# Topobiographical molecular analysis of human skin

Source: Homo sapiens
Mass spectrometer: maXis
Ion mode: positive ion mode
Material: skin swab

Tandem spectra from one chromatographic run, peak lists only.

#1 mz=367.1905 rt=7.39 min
133.085 4
151.097 8
244.106 4
317.992 4
347.315 7
364.089 4
365.134 100
367.193 6

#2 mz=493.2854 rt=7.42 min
107.088 6
179.162 7
229.165 8
283.270 6
337.272 6
361.831 7
369.285 6
375.894 6
392.347 6
409.183 6
410.201 6
413.322 100
414.324 30
451.351 7

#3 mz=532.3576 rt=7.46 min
128.065 10
135.113 9
141.117 10
170.994 10
197.226 10
239.147 17
248.888 9
435.365 100
436.373 28
447.254 10
447.755 10
452.392 86
453.393 10
457.342 20

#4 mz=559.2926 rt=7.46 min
101.065 5
133.026 6
139.068 5
142.942 6
144.929 6
148.065 6
237.253 5
363.243 7
450.798 6
455.342 7
456.331 5
480.427 17
557.156 5
559.287 100

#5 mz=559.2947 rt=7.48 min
142.936 6
150.036 2
237.065 2
308.188 2
325.087 2
385.213 2
435.371 5
436.363 3
439.342 3
480.426 13
481.427 4
516.254 2
540.575 2
559.287 100

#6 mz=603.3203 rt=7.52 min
159.136 5
199.103 8
240.087 5
260.812 6
261.117 6
335.952 5
337.115 6
377.198 5
483.373 11
523.354 8
524.450 26
525.454 8
578.958 6
603.312 100

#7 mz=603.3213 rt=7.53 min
142.935 88
151.036 36
197.226 33
239.082 57
277.215 32
283.126 36
347.243 33
391.272 47
483.361 92
499.364 53
524.446 100
525.451 91
526.453 39
563.446 32

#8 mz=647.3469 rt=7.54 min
141.109 6
151.029 6
329.078 6
336.258 8
337.106 10
377.204 6
381.158 7
524.450 7
527.390 14
528.396 10
580.355 7
610.829 7
644.638 7
647.342 100

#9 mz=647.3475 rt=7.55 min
142.935 6
177.113 4
179.032 4
199.093 4
291.853 5
303.221 4
337.102 12
371.227 4
388.024 4
523.355 5
523.410 5
527.396 21
528.392 7
647.339 100

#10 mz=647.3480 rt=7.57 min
117.088 4
142.937 5
207.131 4
237.059 5
337.103 11
527.393 23
528.394 8
529.387 5
567.438 6
568.386 4
568.464 5
569.478 4
644.487 6
647.342 100

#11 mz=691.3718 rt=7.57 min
189.094 6
209.041 6
265.096 7
273.185 6
301.047 6
310.135 6
337.111 9
404.895 6
571.417 40
572.419 20
611.407 10
611.473 9
689.475 6
691.364 100

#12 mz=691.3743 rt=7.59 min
107.088 4
107.966 3
239.086 6
283.116 6
309.130 4
509.316 4
527.403 6
571.416 27
572.415 4
591.425 6
597.006 4
611.482 4
689.477 5
691.365 100

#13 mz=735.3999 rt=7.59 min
148.983 8
199.092 8
221.131 8
272.830 8
309.132 8
351.148 7
527.400 8
571.405 7
615.438 29
616.458 11
617.448 13
633.463 10
634.454 15
735.394 100

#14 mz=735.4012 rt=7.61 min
117.088 4
195.060 5
287.146 6
309.122 5
309.184 4
615.444 25
616.444 12
617.458 7
634.467 10
635.462 8
655.516 7
656.503 4
687.962 5
735.393 100

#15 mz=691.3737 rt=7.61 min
133.084 5
195.057 8
239.086 9
297.186 5
527.390 5
571.420 8
572.425 12
573.421 10
587.419 5
591.432 6
603.334 5
611.396 7
611.480 10
691.364 100

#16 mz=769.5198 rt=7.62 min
133.083 8
137.094 7
189.045 8
192.075 7
337.111 7
338.101 10
442.231 7
655.502 8
655.542 7
672.524 100
673.531 52
674.542 13
677.478 71
678.471 10

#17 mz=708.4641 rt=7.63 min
131.072 6
133.082 7
244.868 7
265.173 6
365.137 16
374.069 7
539.360 7
611.468 8
612.501 12
628.499 100
629.499 48
630.502 17
633.453 38
702.667 6

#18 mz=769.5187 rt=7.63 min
97.099 7
133.081 7
233.064 6
233.167 7
238.900 6
531.095 6
547.294 6
672.523 82
673.525 51
674.536 19
675.525 8
677.482 100
693.442 11
766.485 6

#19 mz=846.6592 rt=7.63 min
115.110 15
116.113 10
173.152 32
184.894 10
232.198 9
268.236 9
289.232 13
313.205 21
331.217 17
551.430 13
722.515 19
766.557 9
830.631 11
846.649 100

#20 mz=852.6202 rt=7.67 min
130.032 52
239.989 58
245.930 42
259.100 48
320.269 46
371.248 42
445.272 48
466.341 42
545.253 44
569.434 42
760.581 52
848.665 100
849.657 62
850.642 44

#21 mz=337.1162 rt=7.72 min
215.057 100
274.949 100
276.197 86
280.223 95
285.230 100

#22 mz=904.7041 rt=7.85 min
115.110 7
173.153 22
174.158 4
191.159 4
231.196 17
232.197 4
247.194 4
289.226 6
347.293 6
349.277 5
639.419 5
659.182 5
887.659 6
904.691 100

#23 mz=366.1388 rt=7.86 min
141.111 10
145.018 10
167.037 11
199.146 10
236.999 10
319.288 10
324.338 10
347.336 12
366.136 100

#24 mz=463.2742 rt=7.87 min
115.113 12
116.111 7
117.090 8
173.150 29
193.151 11
197.114 9
244.156 9
270.936 8
348.278 10
353.230 10
383.311 100
383.369 10
384.316 17
385.319 12

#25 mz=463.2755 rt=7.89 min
115.109 21
161.114 7
163.149 7
173.154 20
175.131 15
185.131 7
215.118 7
239.149 10
307.247 7
361.335 7
383.310 100
384.316 39
455.317 7
461.310 9

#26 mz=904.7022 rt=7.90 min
115.109 2
117.091 3
173.153 14
174.160 3
231.194 10
289.236 4
485.244 3
521.415 3
862.173 3
887.660 9
889.649 3
900.990 3
902.659 3
904.695 100

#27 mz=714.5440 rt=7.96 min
299.721 7
337.105 7
360.044 6
365.139 7
378.206 6
379.262 6
411.168 6
669.506 8
711.904 7
714.536 100

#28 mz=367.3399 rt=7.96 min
147.121 5
161.132 6
173.133 6
243.098 5
365.134 100
365.197 5
367.339 5

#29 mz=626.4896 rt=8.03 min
205.002 8
236.953 8
257.241 8
327.205 8
337.107 8
483.371 8
494.418 8
500.088 9
582.448 8
584.131 12
609.478 13
611.521 11
624.313 10
626.483 100

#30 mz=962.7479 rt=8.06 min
115.110 7
117.088 4
137.059 3
173.154 9
175.133 5
231.219 4
232.212 4
331.075 3
616.418 3
699.703 4
921.999 3
922.045 4
945.704 5
962.736 100

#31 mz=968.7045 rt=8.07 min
115.111 7
173.148 7
174.152 8
179.178 7
311.292 7
497.220 7
505.255 8
647.342 8
922.039 10
963.735 13
964.737 29
965.710 19
965.753 12
968.693 100

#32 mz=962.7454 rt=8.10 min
115.111 11
117.090 3
173.154 11
174.154 3
175.158 2
231.194 8
232.204 3
289.231 4
433.735 2
573.302 4
922.030 3
945.701 3
945.740 5
962.737 100

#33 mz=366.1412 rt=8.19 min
111.980 13
213.038 11
241.149 13
249.177 12
317.950 11
366.136 100

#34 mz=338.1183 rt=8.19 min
107.966 100
181.196 91

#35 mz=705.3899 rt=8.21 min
186.134 9
210.224 7
221.134 7
277.186 8
309.122 8
328.916 7
352.897 7
365.135 19
405.315 9
582.485 10
585.432 39
586.436 12
626.470 7
705.382 100

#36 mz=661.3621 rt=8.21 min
151.036 6
186.129 7
222.147 7
239.082 7
265.107 9
299.287 8
361.279 10
369.797 7
433.040 7
541.412 10
543.433 14
554.101 7
616.428 7
661.356 100

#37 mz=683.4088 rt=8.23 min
284.808 7
285.862 9
338.106 10
343.995 7
365.134 19
366.138 11
429.856 8
559.422 67
560.416 10
600.488 7
603.443 100
604.448 42
605.447 31
606.466 11

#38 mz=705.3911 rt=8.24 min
101.059 7
163.076 6
215.083 5
361.276 5
365.133 21
366.137 9
367.145 5
372.087 5
493.343 5
541.389 6
549.194 5
585.437 21
586.429 12
705.381 100

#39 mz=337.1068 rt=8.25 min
125.130 6
129.978 6
130.988 5
335.180 6
337.104 100

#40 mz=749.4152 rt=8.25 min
166.124 14
173.146 10
260.928 9
271.715 8
287.144 8
309.174 8
585.433 11
629.458 57
630.459 20
631.456 8
648.467 12
669.525 13
743.249 11
749.410 100

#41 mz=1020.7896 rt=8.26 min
117.086 7
173.146 7
175.135 8
205.084 7
231.194 10
337.203 7
348.279 9
449.225 7
641.981 8
1020.776 100

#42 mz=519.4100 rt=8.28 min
173.151 47
175.133 19
231.195 32
269.719 19
298.738 22
299.239 12
309.223 23
510.892 100
511.391 53
511.895 23
512.399 13
513.372 48
513.871 22
519.404 88

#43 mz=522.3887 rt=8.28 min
173.152 28
243.174 25
269.712 28
272.193 37
510.894 33
511.391 47
511.893 35
513.367 39
513.876 29
514.375 17
519.408 27
519.909 40
520.407 61
522.384 100

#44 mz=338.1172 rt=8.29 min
201.993 100
252.866 72
309.247 69
335.071 66

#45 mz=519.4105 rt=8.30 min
115.111 16
173.151 24
175.131 9
231.194 14
243.176 15
298.737 15
301.211 15
328.254 10
510.892 100
511.392 46
511.896 31
513.371 54
513.873 28
519.405 74

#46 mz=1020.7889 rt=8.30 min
115.108 5
117.086 9
159.137 4
173.153 4
231.193 4
233.168 4
290.239 5
338.197 5
349.260 5
455.224 4
826.787 4
914.642 4
1003.775 4
1020.778 100

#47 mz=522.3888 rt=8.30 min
117.089 26
173.155 40
214.151 30
243.175 23
272.194 24
298.748 33
510.891 73
511.390 64
513.369 50
513.872 69
519.409 37
519.905 23
520.409 29
522.381 100

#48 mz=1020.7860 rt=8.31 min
115.111 6
117.091 3
173.153 10
218.929 4
231.192 5
289.231 6
365.131 3
366.140 3
405.309 5
437.241 3
954.799 3
1003.739 5
1004.753 3
1020.776 100

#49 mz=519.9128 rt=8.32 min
115.109 57
117.090 25
173.153 59
231.194 20
234.173 20
269.717 28
272.190 21
289.232 25
510.892 100
511.394 76
513.368 57
513.867 47
514.873 18
519.906 75

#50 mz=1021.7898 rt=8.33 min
117.088 10
172.903 9
173.149 17
174.155 15
231.195 11
291.211 10
539.757 9
769.923 9
841.630 9
909.135 9
1011.914 8
1018.521 14
1019.759 6
1021.781 100

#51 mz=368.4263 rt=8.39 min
105.073 7
123.940 8
129.991 7
141.113 6
167.071 6
197.064 6
243.098 6
284.938 6
286.084 7
320.864 6
324.322 5
348.241 7
366.136 64
368.424 100

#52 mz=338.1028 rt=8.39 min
184.886 32
228.113 27
250.151 28
299.287 28
338.104 100

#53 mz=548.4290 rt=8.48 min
115.110 15
117.092 11
173.150 23
214.150 10
233.175 13
241.201 9
269.721 17
270.219 10
539.911 100
540.411 34
540.915 20
542.390 33
542.888 16
548.425 86

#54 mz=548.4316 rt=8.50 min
117.091 15
173.150 41
231.195 16
233.174 17
269.715 17
289.240 14
298.737 20
327.762 15
539.912 100
540.412 63
540.919 21
541.414 15
542.394 43
542.883 17

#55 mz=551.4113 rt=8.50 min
173.151 43
214.155 22
269.721 20
347.282 20
371.245 20
539.915 35
540.412 88
540.917 27
542.390 62
542.887 24
548.423 90
548.927 100
549.436 38
551.403 95

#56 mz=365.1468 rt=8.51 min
129.984 91
159.114 100
163.071 96
172.976 83
243.105 100

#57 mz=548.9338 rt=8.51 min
115.110 13
117.089 16
173.154 21
231.192 15
272.197 18
298.739 14
301.714 12
539.911 64
540.411 59
540.914 52
542.390 32
542.891 17
543.393 13
548.930 100

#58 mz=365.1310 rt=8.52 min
197.078 5
226.958 4
243.098 7
245.192 4
261.111 4
365.134 100

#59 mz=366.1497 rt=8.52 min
243.093 100

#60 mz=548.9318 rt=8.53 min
173.154 21
217.076 11
231.194 14
243.175 13
251.193 12
282.263 11
298.729 11
308.244 11
539.909 95
540.417 57
540.919 21
542.390 31
542.891 16
548.927 100

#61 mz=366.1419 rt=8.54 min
129.988 12
162.895 12
199.163 12
201.160 12
204.126 12
243.096 29
299.180 12
324.317 14
366.139 100

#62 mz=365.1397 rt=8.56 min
126.967 3
133.083 3
141.111 3
149.027 3
164.932 3
195.049 3
207.171 3
243.099 9
365.135 100

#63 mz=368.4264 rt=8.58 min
107.971 2
162.901 2
177.164 2
195.985 2
223.212 2
267.156 2
283.146 2
309.166 2
324.336 2
344.168 2
366.137 13
368.423 100

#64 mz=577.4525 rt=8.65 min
115.109 8
117.091 8
269.720 8
298.733 7
367.267 8
445.856 7
485.818 8
568.936 53
569.432 38
569.936 11
570.417 8
571.407 18
571.919 7
577.447 100

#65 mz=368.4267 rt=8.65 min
95.086 3
149.100 2
193.165 3
242.847 2
244.097 2
324.323 2
366.136 14
368.423 100

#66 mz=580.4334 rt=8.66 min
115.108 18
173.153 36
174.158 21
214.154 17
568.936 41
569.431 23
569.935 20
571.412 20
571.917 25
572.912 22
577.449 87
577.946 75
578.449 38
580.429 100

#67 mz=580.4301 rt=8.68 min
115.110 13
173.152 22
231.194 10
269.716 13
301.219 12
568.933 25
569.438 33
569.942 10
571.407 23
571.910 15
577.450 95
577.948 65
578.449 29
580.426 100

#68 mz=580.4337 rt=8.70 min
115.111 24
173.154 43
231.194 28
289.233 13
568.935 40
569.436 53
569.931 28
570.440 16
571.406 27
572.416 15
577.447 85
577.946 100
578.447 54
580.427 99

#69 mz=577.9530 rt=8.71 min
115.110 12
117.090 18
173.151 16
214.151 10
233.172 11
251.180 8
405.312 10
482.860 9
568.935 51
569.437 63
569.936 30
571.408 20
571.918 14
577.948 100

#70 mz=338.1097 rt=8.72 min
296.309 33
338.109 100

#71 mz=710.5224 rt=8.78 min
251.046 12
307.112 8
327.077 33
383.139 76
384.139 15
439.204 47
440.204 20
495.268 25
496.269 9
607.391 26
663.452 100
664.458 35
665.454 12
708.508 52

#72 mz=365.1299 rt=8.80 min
107.969 3
151.100 3
195.124 3
243.097 5
337.909 3
363.179 7
365.135 100

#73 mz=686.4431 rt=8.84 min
166.132 21
226.949 23
309.199 24
315.276 20
329.061 21
347.151 23
384.140 19
519.286 21
554.828 22
609.403 14
610.398 19
665.451 41
669.468 22
686.438 100

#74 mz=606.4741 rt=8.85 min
173.152 16
175.137 6
181.951 10
234.179 7
241.198 9
299.742 5
301.224 7
525.452 5
529.411 10
597.949 21
598.456 24
598.956 17
600.940 9
606.467 100

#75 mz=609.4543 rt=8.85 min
115.074 19
115.114 15
173.151 20
269.717 19
291.208 15
365.132 15
529.401 26
598.460 26
600.420 33
601.432 16
606.465 100
606.973 77
607.466 33
609.450 92

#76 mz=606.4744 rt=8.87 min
115.110 12
117.088 9
173.150 8
214.161 4
231.191 4
328.257 5
529.414 5
597.953 24
598.401 5
598.455 36
598.960 16
599.465 6
600.430 13
606.467 100

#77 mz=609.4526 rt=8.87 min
115.110 24
173.152 35
231.193 15
233.174 13
327.760 17
529.400 16
597.952 23
598.457 42
598.952 24
600.953 14
606.466 98
606.968 81
607.468 59
609.444 100

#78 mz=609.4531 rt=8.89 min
115.111 9
117.090 9
173.152 13
231.195 13
298.740 11
328.257 11
529.408 10
597.956 30
598.452 35
598.952 22
606.466 82
606.968 60
607.471 39
609.446 100

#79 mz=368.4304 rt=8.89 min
129.984 23
284.820 9
301.210 13
304.264 11
324.326 12
366.135 100

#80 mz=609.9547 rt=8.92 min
115.110 24
173.156 44
231.193 17
327.767 16
597.955 45
598.460 32
599.449 22
600.427 25
600.928 29
606.467 100
606.969 87
607.475 64
607.965 20
609.946 69

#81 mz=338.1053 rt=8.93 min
127.070 42
181.081 40
276.144 48
336.185 40
338.106 100

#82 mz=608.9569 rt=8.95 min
117.086 9
173.152 12
214.159 14
233.173 9
291.210 10
357.292 11
597.960 11
598.457 23
598.951 19
600.431 14
600.890 9
606.463 76
606.895 9
606.971 100

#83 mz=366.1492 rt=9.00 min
109.103 61
157.099 56
195.118 51
202.131 46
243.103 100
301.164 34
349.314 46
364.077 46

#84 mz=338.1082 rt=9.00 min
107.965 17
187.948 22
253.065 23
293.166 19
304.177 22
338.107 100

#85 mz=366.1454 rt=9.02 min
138.132 53
201.874 53
243.097 67
250.878 64
319.288 69
337.893 53
364.346 100

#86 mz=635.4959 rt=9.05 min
115.110 7
117.091 6
157.118 5
173.152 10
175.132 9
269.715 7
270.220 7
405.324 5
626.978 17
627.474 17
629.949 8
630.441 6
632.861 7
635.488 100

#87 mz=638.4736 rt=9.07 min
115.111 9
117.090 11
173.152 13
233.177 8
243.178 9
269.715 11
626.975 25
627.475 26
627.978 14
629.452 8
635.489 76
635.992 66
636.493 40
638.471 100

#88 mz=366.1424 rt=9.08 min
133.090 75
140.988 66
173.013 87
243.097 100

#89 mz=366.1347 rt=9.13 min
129.987 12
147.116 9
151.110 9
201.174 10
243.096 14
244.099 9
265.016 10
283.005 9
366.138 100

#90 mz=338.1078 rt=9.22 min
162.908 24
167.920 22
257.231 27
295.075 26
338.108 100

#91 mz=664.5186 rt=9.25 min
115.109 20
117.089 82
173.152 53
184.889 19
214.154 20
269.718 20
270.219 19
385.807 19
504.013 23
655.993 100
656.493 29
656.979 34
657.492 20
661.579 20
